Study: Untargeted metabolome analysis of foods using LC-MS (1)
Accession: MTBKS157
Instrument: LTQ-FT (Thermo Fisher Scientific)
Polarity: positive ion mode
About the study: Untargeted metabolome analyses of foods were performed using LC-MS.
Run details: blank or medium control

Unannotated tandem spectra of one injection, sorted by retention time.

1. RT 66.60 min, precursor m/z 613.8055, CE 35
276.721, 74
415.105, 78
455.359, 100
553.039, 47

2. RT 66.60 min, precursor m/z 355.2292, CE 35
166.898, 8
178.828, 9
223.171, 4
225.220, 6
243.065, 2
261.160, 8
267.156, 6
273.854, 4
281.227, 11
313.865, 39
319.319, 4
337.338, 100

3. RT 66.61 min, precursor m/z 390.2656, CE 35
164.956, 8
195.229, 8
211.105, 6
238.920, 8
309.309, 13
323.114, 21
327.049, 7
337.412, 6
341.271, 100
346.292, 24
355.393, 86
359.172, 14
372.382, 71
373.130, 22

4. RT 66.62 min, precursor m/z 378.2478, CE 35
113.027, 26
114.993, 37
124.953, 63
127.001, 21
141.052, 22
179.232, 28
235.196, 29
277.289, 34
288.781, 34
342.081, 84
342.838, 100
351.362, 26
360.102, 82
361.031, 53

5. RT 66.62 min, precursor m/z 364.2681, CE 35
111.119, 16
125.136, 37
152.038, 91
155.156, 13
157.902, 100
169.219, 42
179.161, 20
186.905, 13
203.253, 30
222.922, 18
233.110, 65
238.049, 15
315.943, 22
352.231, 16

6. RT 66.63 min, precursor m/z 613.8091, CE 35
381.181, 24
438.077, 69
446.102, 35
458.003, 39
473.297, 100
476.406, 50
514.218, 56
582.054, 53
583.547, 43
595.529, 100
604.626, 81

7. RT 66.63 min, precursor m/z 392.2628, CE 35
148.994, 40
167.046, 32
169.026, 27
214.804, 32
279.047, 18
279.801, 100
304.363, 12
338.087, 14
344.148, 33
361.247, 81
365.241, 35
374.140, 11
375.255, 81

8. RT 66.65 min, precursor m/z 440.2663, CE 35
158.930, 29
161.186, 28
243.005, 26
267.302, 19
281.095, 39
339.421, 27
348.909, 65
351.349, 16
380.419, 56
387.426, 17
399.199, 25
422.243, 100
423.337, 21
425.192, 52

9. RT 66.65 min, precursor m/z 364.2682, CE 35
110.966, 67
113.027, 28
163.144, 24
233.224, 12
323.351, 29
346.283, 100

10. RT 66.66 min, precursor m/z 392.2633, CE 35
148.815, 100
150.129, 100
199.966, 20
203.020, 13
205.858, 45
260.011, 41
283.953, 9
318.104, 13
348.331, 90
356.922, 16
374.114, 46

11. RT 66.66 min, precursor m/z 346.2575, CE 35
134.889, 26
191.121, 9
195.174, 8
207.139, 12
241.027, 15
274.345, 18
284.243, 16
310.916, 12
328.869, 100

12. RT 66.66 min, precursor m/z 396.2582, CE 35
126.990, 11
322.009, 48
350.984, 19
361.022, 11
378.235, 100
379.361, 75

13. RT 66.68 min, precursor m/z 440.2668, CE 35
177.012, 20
200.988, 20
261.127, 25
278.914, 24
313.794, 19
350.224, 16
368.203, 8
387.338, 43
399.032, 88
422.507, 100

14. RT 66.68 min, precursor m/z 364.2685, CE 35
135.083, 15
293.106, 27
315.286, 13
329.184, 10
345.653, 19
346.381, 100
347.156, 30

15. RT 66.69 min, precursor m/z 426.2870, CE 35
170.971, 100
327.327, 50
408.511, 75

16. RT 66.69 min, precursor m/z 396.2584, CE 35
122.879, 6
159.080, 7
280.815, 9
282.239, 41
292.248, 9
378.111, 100
379.241, 34

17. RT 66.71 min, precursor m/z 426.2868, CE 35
213.249, 49
299.880, 55
327.271, 47
385.854, 100

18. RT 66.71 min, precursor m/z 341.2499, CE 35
109.036, 4
151.164, 3
173.023, 7
188.826, 6
198.800, 4
211.002, 5
223.269, 7
281.157, 4
301.189, 17
323.217, 100

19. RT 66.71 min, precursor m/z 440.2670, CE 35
162.890, 40
225.068, 23
252.207, 55
288.250, 14
341.101, 46
352.140, 27
377.426, 59
398.897, 83
405.274, 24
417.033, 48
421.959, 100
423.156, 48

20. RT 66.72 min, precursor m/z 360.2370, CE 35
122.991, 17
158.958, 16
174.935, 15
185.223, 19
194.955, 16
199.059, 13
221.143, 28
228.899, 19
247.965, 16
289.167, 27
323.984, 25
325.086, 100
342.405, 28
343.233, 46

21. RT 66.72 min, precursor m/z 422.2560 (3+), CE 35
135.044, 21
183.441, 8
187.243, 15
236.994, 10
255.203, 14
285.342, 23
295.189, 12
297.430, 27
315.519, 31
319.553, 10
354.682, 14
386.668, 29
391.548, 25
404.938, 100

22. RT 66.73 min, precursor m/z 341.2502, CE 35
120.901, 5
149.146, 4
165.096, 2
175.113, 2
228.829, 7
294.795, 3
314.982, 3
323.296, 100
323.945, 3

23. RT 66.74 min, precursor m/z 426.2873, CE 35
153.199, 66
171.144, 100
300.929, 22
408.421, 60
409.402, 24

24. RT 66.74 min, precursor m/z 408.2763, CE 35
169.129, 17
204.995, 23
218.055, 10
227.034, 17
257.213, 17
262.134, 8
282.015, 9
287.138, 10
363.212, 20
367.225, 9
373.193, 5
376.032, 45
389.752, 76
391.122, 100

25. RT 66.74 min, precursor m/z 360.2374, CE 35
105.087, 15
109.066, 14
144.036, 6
205.213, 6
267.183, 12
275.288, 21
289.217, 15
311.138, 7
313.891, 8
323.920, 11
324.792, 16
329.160, 7
342.359, 100
343.106, 38

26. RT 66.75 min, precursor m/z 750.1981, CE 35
461.590, 100
599.388, 32
691.835, 42
731.284, 88

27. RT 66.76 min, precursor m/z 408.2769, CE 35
271.342, 21
323.384, 100
336.087, 31
349.381, 32
358.989, 76
362.332, 71
367.172, 73
372.414, 29
377.901, 33
382.019, 73
388.108, 61
389.311, 35
391.358, 69

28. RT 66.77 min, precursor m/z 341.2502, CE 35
108.977, 4
120.838, 4
135.055, 5
211.189, 7
223.870, 6
228.886, 5
240.922, 9
247.259, 12
267.031, 4
295.366, 5
323.335, 100

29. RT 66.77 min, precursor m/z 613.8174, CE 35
235.127, 46
342.922, 18
349.269, 28
371.322, 36
459.356, 36
512.445, 31
531.972, 63
567.347, 65
595.399, 100

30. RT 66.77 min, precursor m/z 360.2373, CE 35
137.136, 41
159.942, 59
215.023, 70
219.233, 25
221.132, 28
235.085, 100
253.158, 16
311.123, 28
324.914, 92
331.377, 23

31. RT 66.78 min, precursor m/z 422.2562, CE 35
241.209, 29
256.065, 16
269.245, 43
293.193, 25
337.166, 100
355.104, 74
373.010, 33
387.025, 70
391.234, 35
399.899, 19
403.032, 26
404.198, 42
408.712, 26
413.293, 17

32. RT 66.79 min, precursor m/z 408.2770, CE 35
137.086, 13
151.888, 25
171.008, 12
186.935, 17
241.292, 25
349.203, 36
355.137, 15
359.294, 31
362.292, 24
366.748, 23
372.083, 17
377.319, 12
390.221, 35
391.174, 100

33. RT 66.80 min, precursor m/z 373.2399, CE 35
134.910, 10
154.962, 6
217.119, 13
229.199, 11
267.235, 7
283.818, 14
285.041, 6
287.187, 4
313.076, 14
327.099, 23
335.275, 12
355.277, 100

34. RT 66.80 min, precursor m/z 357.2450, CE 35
190.068, 11
198.943, 5
265.121, 10
275.235, 10
298.263, 2
313.977, 4
321.275, 4
327.193, 3
336.119, 3
341.244, 100

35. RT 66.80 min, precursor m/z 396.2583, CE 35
212.129, 50
361.008, 57
368.760, 10
378.249, 100
378.866, 23

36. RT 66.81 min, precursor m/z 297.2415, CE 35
127.074, 4
155.082, 6
194.978, 2
221.005, 5
226.154, 2
243.109, 7
251.079, 5
253.312, 2
254.927, 3
255.875, 2
269.160, 3
279.173, 100

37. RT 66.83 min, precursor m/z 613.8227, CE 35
312.163, 12
349.758, 15
385.718, 39
414.438, 23
473.145, 22
493.364, 18
494.236, 100
544.529, 22
570.257, 39
577.267, 83
578.004, 22
584.870, 83

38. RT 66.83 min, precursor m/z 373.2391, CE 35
173.092, 6
259.285, 24
279.267, 11
306.148, 16
309.803, 12
315.301, 8
324.147, 10
327.092, 17
342.357, 13
345.398, 4
355.349, 100
356.374, 21

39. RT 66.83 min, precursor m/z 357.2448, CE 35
106.974, 4
142.042, 2
143.903, 2
265.267, 5
297.158, 3
315.322, 3
317.739, 7
323.244, 11
341.200, 100
342.028, 3

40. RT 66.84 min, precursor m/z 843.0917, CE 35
487.557, 40
687.708, 100
774.379, 53

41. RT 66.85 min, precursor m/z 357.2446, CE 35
241.275, 2
296.886, 5
308.185, 3
321.307, 10
339.303, 100

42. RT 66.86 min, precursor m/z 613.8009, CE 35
176.856, 45
349.231, 100
469.404, 17
538.198, 55
552.789, 38
562.403, 22
577.226, 52
595.340, 98
596.575, 22

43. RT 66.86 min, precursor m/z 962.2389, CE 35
788.727, 37
934.029, 39
944.186, 100

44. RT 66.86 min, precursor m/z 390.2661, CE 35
179.098, 3
206.008, 3
291.265, 5
312.909, 2
326.814, 5
331.278, 5
341.305, 100
345.720, 5
355.122, 91
359.272, 3

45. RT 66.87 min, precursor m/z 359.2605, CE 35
134.876, 3
197.165, 4
221.070, 7
315.181, 3
318.043, 6
323.148, 22
341.264, 100
342.166, 19

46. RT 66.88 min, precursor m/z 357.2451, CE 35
171.097, 4
263.121, 3
269.264, 4
283.157, 4
321.258, 13
339.231, 100

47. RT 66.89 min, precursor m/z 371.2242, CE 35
156.940, 7
196.870, 7
207.207, 13
224.942, 29
229.238, 10
238.930, 9
253.149, 23
284.353, 11
293.123, 9
340.984, 11
355.177, 100

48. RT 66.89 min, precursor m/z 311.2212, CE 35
211.181, 10
241.103, 17
284.125, 9
293.124, 100
307.890, 20

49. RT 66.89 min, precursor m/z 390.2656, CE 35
148.898, 5
153.044, 3
214.843, 5
292.276, 3
305.202, 3
327.351, 4
337.367, 10
341.419, 100
344.093, 9
355.109, 36
359.183, 10
362.022, 3
373.163, 5
387.887, 6

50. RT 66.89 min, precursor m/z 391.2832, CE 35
114.015, 68
122.930, 32
142.990, 56
149.100, 100
150.025, 58
156.956, 38
229.906, 29
237.047, 50
247.042, 67
252.085, 64
279.223, 38
307.296, 53

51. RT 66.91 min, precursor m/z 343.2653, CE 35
283.061, 2
285.194, 2
325.252, 100
326.166, 2

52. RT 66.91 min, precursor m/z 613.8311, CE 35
348.980, 86
463.347, 29
491.046, 19
551.375, 100
584.324, 35
595.577, 57

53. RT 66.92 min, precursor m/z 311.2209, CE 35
154.880, 3
225.149, 6
235.125, 12
239.070, 4
253.160, 6
275.141, 16
283.014, 3
293.182, 100

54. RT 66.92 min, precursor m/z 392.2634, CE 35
139.067, 27
149.033, 75
150.017, 13
155.095, 11
166.889, 16
197.152, 9
251.215, 9
280.037, 80
290.129, 9
318.223, 25
361.029, 9
374.246, 100
375.224, 18
389.993, 11

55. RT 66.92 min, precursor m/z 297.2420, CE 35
155.044, 4
183.117, 4
187.094, 4
192.967, 4
213.038, 10
226.888, 4
239.165, 7
243.164, 3
279.307, 100

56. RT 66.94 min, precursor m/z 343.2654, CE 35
142.028, 3
146.940, 3
170.887, 3
243.010, 4
289.328, 3
294.220, 5
309.949, 5
325.324, 100

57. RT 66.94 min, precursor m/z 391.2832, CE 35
123.093, 12
148.980, 100
150.043, 46
153.030, 14
166.843, 17
189.181, 20
205.089, 11
213.214, 20
267.229, 25
279.151, 22
280.042, 37
343.157, 26
374.077, 49
375.029, 29

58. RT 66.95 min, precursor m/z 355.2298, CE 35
229.279, 9
242.954, 16
250.255, 6
313.869, 17
318.955, 12
337.364, 100

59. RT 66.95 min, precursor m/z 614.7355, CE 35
327.051, 22
391.696, 17
504.873, 48
567.959, 23
569.234, 16
579.211, 100

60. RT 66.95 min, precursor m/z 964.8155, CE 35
511.451, 100

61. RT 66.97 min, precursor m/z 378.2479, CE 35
132.938, 26
145.168, 18
161.102, 9
178.990, 18
211.103, 9
216.134, 28
249.986, 13
289.184, 18
307.069, 13
341.832, 25
342.694, 82
346.899, 14
360.415, 100
361.117, 88

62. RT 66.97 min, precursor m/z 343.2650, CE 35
172.957, 4
255.102, 6
257.073, 3
281.309, 2
296.274, 2
307.278, 4
311.370, 3
325.340, 100

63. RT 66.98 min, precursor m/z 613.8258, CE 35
265.074, 16
330.133, 24
356.375, 32
401.101, 25
415.344, 98
554.074, 30
595.235, 100
595.965, 35

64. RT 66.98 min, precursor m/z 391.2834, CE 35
148.926, 100
151.062, 27
227.183, 37
261.752, 33
267.089, 23
280.077, 57
292.117, 24
307.346, 22
334.005, 30
335.283, 52
341.113, 26
342.941, 27
349.947, 48
375.358, 23

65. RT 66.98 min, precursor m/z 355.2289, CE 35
160.867, 3
223.258, 2
225.185, 10
239.123, 5
253.210, 2
259.246, 2
271.308, 3
273.241, 3
282.066, 9
294.354, 3
295.220, 5
313.805, 40
332.150, 6
337.297, 100

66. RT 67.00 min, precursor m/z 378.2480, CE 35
155.074, 11
164.961, 19
167.212, 12
175.041, 16
223.081, 22
278.135, 20
297.304, 12
311.277, 10
328.107, 12
336.985, 18
342.884, 100
350.135, 11
360.062, 30
361.356, 40

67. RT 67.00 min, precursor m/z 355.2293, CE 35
136.899, 5
160.826, 8
202.815, 3
296.329, 3
314.200, 19
319.383, 9
331.045, 4
331.935, 29
337.391, 100
338.210, 2

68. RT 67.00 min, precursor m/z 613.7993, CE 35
221.259, 52
324.141, 34
356.159, 87
577.191, 61
595.363, 15
596.063, 100
597.694, 34

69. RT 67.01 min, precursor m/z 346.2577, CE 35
155.896, 48
184.972, 42
188.948, 39
207.088, 44
212.966, 36
239.275, 100
247.187, 31
275.319, 54
287.164, 30
293.026, 50
311.036, 64
318.115, 34
328.267, 74
329.266, 60

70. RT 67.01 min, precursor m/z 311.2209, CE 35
129.117, 3
132.837, 6
177.091, 3
209.240, 5
223.272, 6
238.954, 4
247.131, 2
253.177, 8
257.129, 6
267.214, 2
270.062, 4
275.270, 7
293.252, 100

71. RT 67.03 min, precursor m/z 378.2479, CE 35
112.966, 33
142.913, 30
169.007, 39
192.959, 14
196.969, 55
236.755, 32
248.098, 11
259.006, 42
263.170, 16
342.822, 100
359.146, 21
360.095, 11
361.244, 49

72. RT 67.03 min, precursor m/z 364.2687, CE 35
245.267, 41
252.980, 10
277.221, 33
320.726, 37
322.742, 31
328.929, 12
338.844, 39
346.160, 53
347.258, 100

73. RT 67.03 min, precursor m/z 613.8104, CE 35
414.864, 87
596.002, 100

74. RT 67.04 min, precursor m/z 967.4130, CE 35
337.817, 61
405.580, 61
937.678, 22
949.587, 100

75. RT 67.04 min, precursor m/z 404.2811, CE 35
166.881, 3
180.955, 3
337.356, 61
341.086, 11
343.068, 3
346.308, 4
351.204, 5
354.164, 4
355.207, 100
362.886, 10
368.971, 2
372.797, 7
386.185, 2
387.280, 9

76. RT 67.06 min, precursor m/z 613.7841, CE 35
237.199, 28
451.326, 48
577.231, 100
593.771, 44
605.245, 75

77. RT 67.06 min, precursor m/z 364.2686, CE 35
122.684, 44
139.107, 100
182.543, 39
238.123, 31
241.501, 35

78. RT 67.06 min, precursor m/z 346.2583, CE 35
133.040, 10
165.082, 23
209.255, 45
227.180, 33
237.088, 64
239.204, 20
251.014, 31
267.176, 42
293.117, 73
297.327, 40
309.858, 14
310.889, 100
318.286, 14
329.194, 29

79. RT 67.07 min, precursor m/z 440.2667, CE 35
211.076, 26
221.045, 20
252.886, 29
272.940, 14
279.858, 22
283.164, 23
345.916, 30
371.397, 15
390.998, 32
409.182, 45
416.960, 32
422.388, 33
423.166, 81
431.271, 100

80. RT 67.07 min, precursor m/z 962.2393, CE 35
391.016, 100
475.432, 64

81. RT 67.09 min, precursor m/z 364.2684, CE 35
162.980, 9
240.911, 21
252.285, 11
264.181, 31
315.080, 20
319.133, 17
328.181, 33
345.869, 100

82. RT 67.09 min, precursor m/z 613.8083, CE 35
356.352, 26
393.252, 40
497.424, 18
525.659, 63
549.057, 51
568.257, 50
596.586, 100

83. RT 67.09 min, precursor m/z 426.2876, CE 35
182.958, 16
211.037, 62
227.162, 61
320.829, 48
382.767, 61
407.811, 43
410.187, 51
416.850, 100

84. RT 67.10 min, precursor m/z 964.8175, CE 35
775.326, 100

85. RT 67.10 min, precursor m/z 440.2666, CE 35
162.975, 36
169.130, 100
175.205, 34
233.845, 30
245.220, 20
261.195, 19
287.000, 29
338.905, 73
378.663, 33
385.053, 19
391.369, 45
423.229, 36
424.196, 19

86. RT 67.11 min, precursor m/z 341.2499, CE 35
108.868, 3
146.896, 4
161.063, 6
176.073, 3
209.065, 2
247.276, 5
252.981, 5
267.271, 5
299.842, 5
323.300, 100
325.063, 2

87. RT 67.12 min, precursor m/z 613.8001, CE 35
170.995, 49
415.346, 44
427.519, 39
499.375, 48
548.648, 22
578.638, 77
582.888, 100
595.526, 31
596.388, 77

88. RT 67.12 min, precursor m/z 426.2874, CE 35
187.110, 100
307.290, 34
320.206, 19
337.092, 60
338.044, 41
389.955, 26

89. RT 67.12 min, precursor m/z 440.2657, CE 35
193.040, 22
217.148, 45
219.273, 31
289.778, 52
343.902, 36
353.173, 100
422.021, 99

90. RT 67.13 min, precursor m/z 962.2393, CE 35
581.721, 49
900.620, 100

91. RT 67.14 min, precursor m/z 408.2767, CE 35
147.054, 29
285.341, 14
337.356, 10
341.404, 26
364.327, 14
390.403, 100
391.376, 73
